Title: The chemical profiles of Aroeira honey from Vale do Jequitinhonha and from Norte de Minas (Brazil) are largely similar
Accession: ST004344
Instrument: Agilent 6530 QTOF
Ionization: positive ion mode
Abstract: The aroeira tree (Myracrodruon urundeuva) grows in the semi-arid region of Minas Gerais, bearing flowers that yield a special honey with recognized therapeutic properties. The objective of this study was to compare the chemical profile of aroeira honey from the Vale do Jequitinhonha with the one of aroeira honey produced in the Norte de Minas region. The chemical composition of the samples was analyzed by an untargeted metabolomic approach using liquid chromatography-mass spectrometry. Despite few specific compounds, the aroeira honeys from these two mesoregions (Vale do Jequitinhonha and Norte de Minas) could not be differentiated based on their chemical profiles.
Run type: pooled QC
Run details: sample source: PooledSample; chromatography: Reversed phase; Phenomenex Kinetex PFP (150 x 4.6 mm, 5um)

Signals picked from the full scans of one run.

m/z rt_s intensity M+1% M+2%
297.096 597 1.7e3 - -
311.112 597 1.5e3 - -
465.194 597 1.2e3 - -
125.096 597 1.2e3 - -
183.100 597 1.2e3 - -
200.105 597 1.1e3 - -
142.122 597 2.8e3 - -
153.054 597 1.6e3 - -
136.113 597 1.2e3 - -
165.089 597 1.1e3 - -
183.104 597 1.1e3 - -
351.138 598 2.7e3 - -
178.086 598 1.2e3 - -
111.045 598 1.2e3 - -
170.117 598 1.1e3 - -
365.101 598 1.1e3 - -
132.098 598 1.1e3 - -
267.114 598 2.9e3 - -
352.212 598 1.5e3 - -
165.053 598 1.3e3 - -
203.054 599 3.6e3 - -
284.112 599 3.6e3 - -
360.104 599 3.3e3 - -
136.076 599 1.4e3 - -
269.132 599 1.0e3 - -
100.956 599 2.0e3 - -
159.068 600 3.5e3 - -
367.068 600 1.5e3 - -
109.101 600 4.5e3 - -
158.094 600 1.6e3 - -
391.157 600 1.5e3 - -
201.123 600 1.3e3 - -
309.124 601 3.7e3 30 -
308.145 601 2.2e3 - -
238.107 601 2.1e3 - -
297.239 601 1.9e3 - -
226.142 601 1.7e3 - -
353.156 601 1.2e3 - -
155.105 601 1.1e3 - -
309.120 601 3.8e3 30 -
